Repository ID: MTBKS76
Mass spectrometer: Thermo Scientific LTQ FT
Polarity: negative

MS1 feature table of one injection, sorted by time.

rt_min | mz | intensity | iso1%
35.30 | 356.934 | 4.4e3 | -
35.34 | 901.245 | 6.5e3 | 43
35.34 | 416.908 | 3.1e3 | -
35.38 | 440.929 | 9.6e3 | -
35.38 | 671.294 | 2.8e3 | 45
35.42 | 1094.546 | 6.3e3 | 53
35.46 | 669.242 | 7.6e3 | 41
35.46 | 484.078 | 3.7e3 | -
35.46 | 530.899 | 3.0e3 | -
35.46 | 287.953 | 2.6e3 | -
35.46 | 740.314 | 1.9e3 | -
35.50 | 933.476 | 5.6e3 | 45
35.50 | 464.908 | 4.6e3 | -
35.55 | 380.129 | 4.0e3 | -
35.55 | 499.183 | 1.9e3 | -
35.59 | 723.291 | 1.6e4 | 35
35.59 | 568.073 | 1.1e4 | -
35.59 | 570.070 | 7.3e3 | -
35.63 | 1057.453 | 3.7e3 | -
35.63 | 444.091 | 3.1e3 | -
35.71 | 1108.559 | 6.8e3 | 47
35.71 | 1093.510 | 5.1e3 | 58
35.79 | 1095.527 | 1.3e4 | 56
35.79 | 775.283 | 3.8e3 | 44
35.79 | 721.275 | 3.1e3 | -
35.79 | 695.279 | 3.1e3 | -
35.79 | 1206.559 | 2.9e3 | 73
35.79 | 1163.515 | 2.5e3 | -
35.83 | 1049.521 | 1.9e3 | 84
35.83 | 1365.200 | 1.9e3 | -
35.87 | 829.323 | 2.1e3 | -
35.92 | 417.094 | 2.7e3 | -
35.92 | 867.298 | 2.2e3 | -
35.92 | 811.233 | 1.8e3 | -
35.95 | 783.237 | 3.8e3 | -
35.99 | 661.310 | 4.6e3 | 38
36.03 | 699.346 | 2.7e3 | -
36.03 | 248.961 | 2.1e3 | -
36.03 | 650.371 | 1.9e3 | -
36.07 | 1202.525 | 1.1e4 | 61
36.07 | 1124.508 | 3.9e3 | 63
36.07 | 1308.499 | 2.9e3 | 58
36.11 | 677.159 | 3.1e3 | -
36.11 | 501.198 | 3.1e3 | -
36.14 | 1362.852 | 1.0e4 | 199
36.14 | 1436.855 | 6.5e3 | 130
36.14 | 1379.534 | 3.8e3 | -
36.14 | 1378.858 | 3.6e3 | -
36.14 | 1174.529 | 3.4e3 | -
36.14 | 1379.195 | 3.1e3 | -
36.14 | 1386.522 | 2.8e3 | -
36.14 | 866.303 | 2.4e3 | -
36.14 | 1375.197 | 2.3e3 | 90
36.14 | 591.168 | 2.0e3 | -
36.14 | 697.144 | 1.8e3 | -
36.18 | 455.193 | 1.3e4 | 21
36.18 | 411.203 | 7.0e3 | 21
36.18 | 1074.516 | 5.9e3 | 55
36.18 | 523.180 | 5.2e3 | 36
36.18 | 675.163 | 5.0e3 | -
36.25 | 1165.531 | 3.3e3 | -
36.25 | 1042.647 | 2.5e3 | -
36.29 | 1095.527 | 1.3e4 | 48
36.29 | 569.076 | 3.2e3 | -
36.29 | 1049.524 | 2.3e3 | -
36.34 | 769.296 | 6.1e3 | 42
36.34 | 547.183 | 4.4e3 | -
36.38 | 659.286 | 1.4e4 | 69
36.38 | 1227.571 | 1.1e4 | 63
36.38 | 1373.630 | 9.8e3 | 68
36.38 | 691.320 | 5.8e3 | -
36.38 | 1144.520 | 5.6e3 | -
36.38 | 766.309 | 5.6e3 | 62
36.38 | 693.279 | 2.7e3 | -
36.38 | 686.310 | 2.7e3 | -
36.38 | 1051.537 | 2.6e3 | -
36.38 | 571.073 | 2.4e3 | -
36.38 | 591.058 | 2.0e3 | -
36.38 | 863.359 | 1.8e3 | -
36.42 | 753.227 | 7.4e3 | 40
36.42 | 1088.534 | 4.4e3 | 58
36.42 | 1100.689 | 2.9e3 | -
36.42 | 681.298 | 2.1e3 | -
36.42 | 174.956 | 1.9e3 | -
36.42 | 463.915 | 1.8e3 | -
36.46 | 833.458 | 2.2e3 | -
36.50 | 528.902 | 2.2e3 | -
36.55 | 416.090 | 1.5e4 | -
36.55 | 462.911 | 9.8e3 | -
36.55 | 554.216 | 2.8e3 | -
36.55 | 1234.557 | 2.1e3 | -
36.59 | 288.947 | 1.4e4 | -
36.59 | 845.219 | 5.6e3 | 30
36.59 | 422.925 | 2.5e3 | -
36.67 | 316.947 | 2.7e3 | -
36.72 | 222.956 | 5.9e3 | -
36.72 | 1291.625 | 5.4e3 | -
36.72 | 1148.701 | 5.2e3 | -
36.72 | 763.285 | 3.4e3 | -
36.72 | 1088.493 | 2.6e3 | -
36.72 | 777.321 | 2.3e3 | -
36.75 | 1257.579 | 7.4e3 | 120
36.77 | 1202.481 | 7.4e3 | -
36.77 | 1280.498 | 6.4e3 | -
36.77 | 1076.422 | 5.6e3 | -
36.77 | 1106.545 | 4.9e3 | -
36.77 | 1210.592 | 4.7e3 | -
36.77 | 1211.579 | 3.8e3 | -
36.80 | 1160.494 | 1.8e4 | 55
36.80 | 1379.642 | 1.7e4 | 72
36.80 | 1093.522 | 1.5e4 | 29
36.80 | 1176.460 | 1.3e4 | 42
36.80 | 160.957 | 9.9e3 | -
36.80 | 1180.440 | 7.5e3 | -
36.80 | 1098.511 | 7.2e3 | -
36.80 | 1118.544 | 6.8e3 | -
36.80 | 1175.448 | 5.7e3 | -
36.80 | 221.963 | 4.0e3 | -
36.80 | 1077.634 | 3.1e3 | -
36.80 | 710.265 | 2.0e3 | -
36.80 | 1077.695 | 1.9e3 | -
36.82 | 1184.450 | 8.8e3 | 68
36.82 | 1274.480 | 8.1e3 | 62
36.82 | 1228.484 | 7.1e3 | -
36.82 | 1320.662 | 4.0e3 | -
36.85 | 1178.440 | 6.2e3 | -
36.87 | 1316.588 | 9.2e3 | -
36.90 | 1256.498 | 7.8e3 | -
36.90 | 207.060 | 6.9e3 | -
36.90 | 479.120 | 4.8e3 | -
36.92 | 668.254 | 4.4e3 | -
36.92 | 1137.676 | 4.3e3 | -
36.95 | 1153.544 | 1.3e4 | 51
36.95 | 1158.538 | 9.1e3 | 60
36.95 | 877.335 | 8.4e3 | -
36.95 | 1288.500 | 5.8e3 | -
36.95 | 1136.338 | 5.6e3 | 128
36.97 | 1180.579 | 1.7e4 | 63
36.97 | 1236.482 | 1.5e4 | 49
36.97 | 1439.659 | 1.2e4 | 110
36.97 | 1188.516 | 1.1e4 | 61
36.97 | 1334.501 | 1.0e4 | -
36.97 | 1235.472 | 9.3e3 | -
36.97 | 1340.521 | 7.1e3 | -
36.97 | 1240.470 | 6.6e3 | -
36.97 | 728.275 | 2.8e3 | -
36.99 | 1244.477 | 9.8e3 | 87
36.99 | 1240.458 | 7.1e3 | -
37.02 | 1210.590 | 8.4e3 | -
37.02 | 661.405 | 4.1e3 | -
37.02 | 834.364 | 3.2e3 | -
37.07 | 1359.650 | 5.6e3 | 67
37.10 | 777.320 | 5.7e3 | -
37.10 | 1405.658 | 5.2e3 | 81
37.13 | 160.957 | 1.0e4 | -
37.13 | 1319.658 | 5.1e3 | -
37.13 | 219.966 | 3.8e3 | -
37.16 | 592.051 | 3.5e3 | -
37.19 | 162.954 | 6.9e3 | -
37.19 | 649.368 | 5.0e3 | -
37.19 | 1137.662 | 2.9e3 | 82
37.19 | 1131.550 | 2.8e3 | -
37.19 | 1284.429 | 2.0e3 | -
37.19 | 1215.684 | 2.0e3 | -
37.22 | 1244.533 | 1.9e4 | 62
37.22 | 1144.477 | 1.7e4 | 31
37.22 | 1166.518 | 1.5e4 | 66
37.22 | 1238.519 | 1.3e4 | 58
37.22 | 1142.480 | 1.3e4 | 49
37.22 | 1350.512 | 1.1e4 | 66
37.22 | 833.361 | 7.4e3 | -
37.22 | 1152.585 | 7.1e3 | 56
37.22 | 1160.523 | 6.2e3 | 43
37.22 | 1411.666 | 5.8e3 | -
37.22 | 725.326 | 5.5e3 | 101
37.22 | 1321.659 | 5.5e3 | -
37.22 | 1192.519 | 4.8e3 | 83
37.22 | 442.926 | 4.4e3 | -
37.22 | 395.112 | 4.0e3 | -
37.22 | 1306.509 | 3.9e3 | -
37.22 | 1125.550 | 3.5e3 | -
37.22 | 1049.291 | 3.4e3 | -
37.22 | 1208.484 | 3.3e3 | -
37.22 | 1150.571 | 3.1e3 | -
37.22 | 836.360 | 1.9e3 | -
37.25 | 865.300 | 6.3e3 | -
37.25 | 222.956 | 6.2e3 | -
37.25 | 1403.641 | 3.2e3 | -
37.25 | 1178.432 | 1.9e3 | -
37.28 | 265.971 | 1.9e3 | -
37.32 | 350.917 | 3.5e3 | -
37.32 | 444.091 | 2.8e3 | -
37.32 | 569.077 | 2.8e3 | -
37.32 | 278.918 | 2.5e3 | -
37.35 | 288.947 | 1.3e4 | -
37.35 | 535.277 | 1.1e4 | -
37.35 | 356.934 | 4.0e3 | -
37.35 | 484.078 | 3.3e3 | -
37.35 | 603.265 | 2.2e3 | -
37.35 | 248.961 | 2.2e3 | -
37.35 | 287.953 | 2.2e3 | -
37.35 | 406.062 | 1.9e3 | -
37.39 | 440.929 | 7.9e3 | -
37.39 | 348.920 | 5.7e3 | -
37.39 | 622.252 | 5.2e3 | -
37.39 | 380.129 | 4.0e3 | -
37.39 | 469.230 | 3.2e3 | -
37.39 | 316.947 | 3.0e3 | -
37.39 | 276.921 | 2.6e3 | -
37.39 | 478.061 | 2.6e3 | -
37.39 | 384.079 | 2.2e3 | -
37.43 | 462.911 | 7.8e3 | 22
37.43 | 530.899 | 2.9e3 | -
37.43 | 174.956 | 1.9e3 | -
37.46 | 1273.614 | 4.4e3 | 60
37.46 | 1227.608 | 2.9e3 | -
37.50 | 1147.698 | 1.7e4 | -
37.53 | 727.384 | 9.4e3 | 51
37.53 | 1106.544 | 6.8e3 | 51
37.53 | 1046.519 | 3.0e3 | -
37.53 | 1041.641 | 2.3e3 | -
37.53 | 528.902 | 2.2e3 | -
37.53 | 866.304 | 2.0e3 | -
37.56 | 1135.663 | 6.1e3 | -
37.56 | 464.908 | 4.2e3 | -
37.60 | 1320.844 | 6.3e3 | -
37.60 | 242.944 | 2.9e3 | -
37.60 | 426.134 | 2.0e3 | -
37.63 | 160.957 | 1.0e4 | -
37.65 | 1282.514 | 9.2e3 | -
37.68 | 1210.514 | 1.9e4 | -
37.68 | 1179.475 | 1.5e4 | -
37.70 | 1079.380 | 1.5e4 | -
37.70 | 1101.530 | 1.1e4 | -
37.72 | 1079.407 | 1.9e4 | -
37.72 | 1078.986 | 1.3e4 | -
37.72 | 1078.131 | 1.2e4 | -
37.74 | 1078.269 | 1.4e4 | -
37.74 | 1078.186 | 1.2e4 | -
37.76 | 1077.546 | 1.5e4 | -
37.76 | 1078.048 | 8.9e3 | 263
37.76 | 1079.016 | 7.7e3 | 134
37.79 | 1163.516 | 1.9e4 | -
37.79 | 1146.463 | 1.8e4 | -
37.79 | 1078.243 | 1.5e4 | -
37.79 | 1079.214 | 1.1e4 | -
37.83 | 1078.298 | 1.6e4 | -
37.83 | 1078.873 | 1.3e4 | -
37.85 | 1078.817 | 1.5e4 | 93
37.85 | 1077.993 | 1.0e4 | -
37.85 | 1079.242 | 7.8e3 | -
37.88 | 1078.901 | 1.5e4 | -
37.88 | 1078.846 | 1.5e4 | 45
37.88 | 1078.957 | 1.1e4 | -
37.90 | 1078.789 | 1.9e4 | 49
37.90 | 1177.471 | 1.8e4 | -
37.90 | 1078.213 | 1.3e4 | -
37.90 | 1080.658 | 1.1e4 | -
37.92 | 1124.585 | 1.5e4 | -
37.94 | 1080.690 | 6.8e3 | -
37.96 | 667.195 | 1.8e4 | -
37.96 | 1282.513 | 9.6e3 | -
37.96 | 1255.425 | 6.6e3 | -
37.99 | 1182.462 | 1.2e4 | -
38.01 | 561.218 | 1.7e4 | -
38.01 | 160.957 | 1.1e4 | -
38.03 | 447.224 | 5.3e3 | -
38.06 | 207.060 | 5.9e3 | -
38.06 | 1345.522 | 5.2e3 | -
38.06 | 1345.862 | 4.0e3 | -
38.06 | 1343.853 | 3.9e3 | 231
38.06 | 1359.857 | 3.9e3 | -
38.06 | 221.963 | 3.7e3 | -
38.09 | 865.299 | 6.3e3 | -
38.09 | 1135.666 | 5.7e3 | 67
38.09 | 649.368 | 4.0e3 | -
38.09 | 682.225 | 3.3e3 | -
38.11 | 1150.537 | 1.5e4 | 60
38.11 | 737.306 | 9.2e3 | 34
38.11 | 775.285 | 5.7e3 | -
38.11 | 726.333 | 4.7e3 | -
38.11 | 1359.527 | 4.5e3 | -
38.11 | 1099.686 | 4.0e3 | -
38.15 | 264.968 | 1.4e4 | -
38.15 | 1129.570 | 4.6e3 | -
38.15 | 310.931 | 2.1e3 | -
38.15 | 757.293 | 1.9e3 | -
38.18 | 689.305 | 1.7e4 | 37
38.18 | 1144.521 | 4.4e3 | 41
38.18 | 422.925 | 2.3e3 | -
38.22 | 1134.541 | 2.4e3 | 79
38.22 | 1250.484 | 1.9e3 | -
38.26 | 1248.533 | 1.0e4 | 67
38.26 | 266.965 | 9.4e3 | 14
38.26 | 719.259 | 7.2e3 | 39
38.26 | 438.932 | 6.9e3 | -
38.26 | 1170.516 | 6.2e3 | 57
38.26 | 701.305 | 5.6e3 | 38
38.26 | 380.129 | 4.8e3 | -
38.26 | 1354.512 | 4.4e3 | 72
38.26 | 1321.657 | 3.1e3 | -
38.26 | 322.123 | 2.2e3 | -
38.26 | 236.096 | 2.1e3 | -
38.29 | 222.956 | 5.6e3 | -
38.29 | 1319.658 | 3.7e3 | -
38.29 | 866.303 | 2.5e3 | 74
38.33 | 394.108 | 1.6e4 | -
38.33 | 570.070 | 6.8e3 | -
38.33 | 278.918 | 2.7e3 | -
38.41 | 349.106 | 6.0e3 | -
38.41 | 1229.623 | 4.8e3 | 64
38.41 | 314.950 | 3.2e3 | -
38.41 | 1275.626 | 2.2e3 | -
38.45 | 1125.539 | 5.2e3 | -
38.45 | 1331.656 | 5.0e3 | 65
38.49 | 160.957 | 8.0e3 | -
38.49 | 645.278 | 7.1e3 | 35
38.49 | 705.280 | 4.3e3 | 32
38.49 | 987.318 | 3.3e3 | -
38.49 | 923.287 | 2.3e3 | -
38.53 | 831.441 | 2.2e3 | -
38.57 | 1273.614 | 7.2e3 | 67
38.57 | 1227.609 | 7.0e3 | 57
38.57 | 659.305 | 6.9e3 | 68
38.57 | 445.245 | 2.0e3 | -
38.61 | 1116.527 | 1.5e4 | 60
38.61 | 460.914 | 7.6e3 | -
38.61 | 1222.505 | 7.3e3 | 61
38.61 | 1038.510 | 5.2e3 | 43
38.65 | 1002.534 | 2.9e3 | 53
38.65 | 1184.514 | 2.3e3 | 66
38.65 | 248.961 | 1.9e3 | -
38.69 | 484.078 | 4.0e3 | -
38.69 | 835.473 | 2.3e3 | -
38.73 | 587.283 | 4.0e3 | -
38.73 | 1129.570 | 3.8e3 | 46
38.82 | 931.347 | 5.1e3 | 55
38.82 | 442.926 | 4.6e3 | -
38.82 | 316.948 | 2.7e3 | -
38.82 | 1037.326 | 2.5e3 | 50
38.82 | 853.330 | 1.9e3 | -
38.86 | 440.929 | 9.4e3 | -
38.86 | 493.230 | 4.2e3 | -
38.86 | 1092.565 | 3.4e3 | 46
38.86 | 1329.638 | 2.1e3 | -
38.90 | 741.278 | 2.7e3 | 44
38.90 | 931.459 | 2.5e3 | 59
38.90 | 1331.653 | 2.2e3 | -
38.90 | 705.280 | 1.8e3 | -
38.94 | 528.902 | 2.1e3 | -
38.94 | 326.890 | 1.9e3 | -
38.98 | 947.287 | 4.0e3 | 43
38.98 | 1320.660 | 2.8e3 | -
38.98 | 636.268 | 2.0e3 | -
39.02 | 624.225 | 1.9e3 | -
39.10 | 881.405 | 2.2e3 | -
39.14 | 579.303 | 2.2e3 | -
39.18 | 777.321 | 3.9e3 | 36
39.18 | 609.315 | 2.6e3 | -
39.22 | 356.934 | 5.1e3 | -
39.22 | 384.080 | 2.3e3 | -
39.26 | 1257.583 | 6.2e3 | 59
39.26 | 1090.549 | 3.9e3 | 56
39.26 | 651.289 | 1.8e3 | -
39.42 | 729.263 | 1.3e4 | 32
39.42 | 174.956 | 1.9e3 | -
39.46 | 569.225 | 1.9e4 | 32
39.46 | 417.094 | 2.6e3 | -
39.46 | 735.347 | 2.5e3 | 48
39.46 | 637.213 | 2.5e3 | -
39.46 | 875.392 | 1.8e3 | 44
39.51 | 493.230 | 5.8e3 | 24
39.51 | 416.908 | 2.9e3 | -
39.51 | 290.944 | 2.5e3 | -
39.55 | 1048.539 | 1.5e4 | 55
39.55 | 1116.525 | 2.0e3 | -
39.55 | 463.915 | 1.8e3 | -
39.59 | 387.157 | 6.2e3 | 18
39.59 | 219.966 | 4.1e3 | -
39.59 | 691.320 | 4.1e3 | 38
39.59 | 705.280 | 3.9e3 | 56
39.59 | 433.163 | 2.0e3 | -
39.59 | 515.251 | 1.9e3 | -
39.59 | 1302.175 | 1.8e3 | -
39.63 | 733.331 | 5.8e3 | 33
39.63 | 1301.502 | 2.3e3 | -
39.67 | 787.415 | 2.5e3 | -
39.71 | 703.320 | 2.0e3 | -
39.79 | 1150.571 | 6.6e3 | 54
39.79 | 509.241 | 1.9e3 | -
39.83 | 354.937 | 6.8e3 | -
39.87 | 523.241 | 1.5e4 | 20
39.91 | 160.957 | 6.9e3 | 11
39.91 | 591.229 | 3.2e3 | -
39.91 | 477.235 | 2.6e3 | -
39.95 | 288.947 | 1.4e4 | -
40.03 | 649.253 | 8.4e3 | 30
40.03 | 881.349 | 5.3e3 | 52
40.03 | 180.973 | 2.6e3 | -
40.15 | 921.511 | 2.9e3 | -
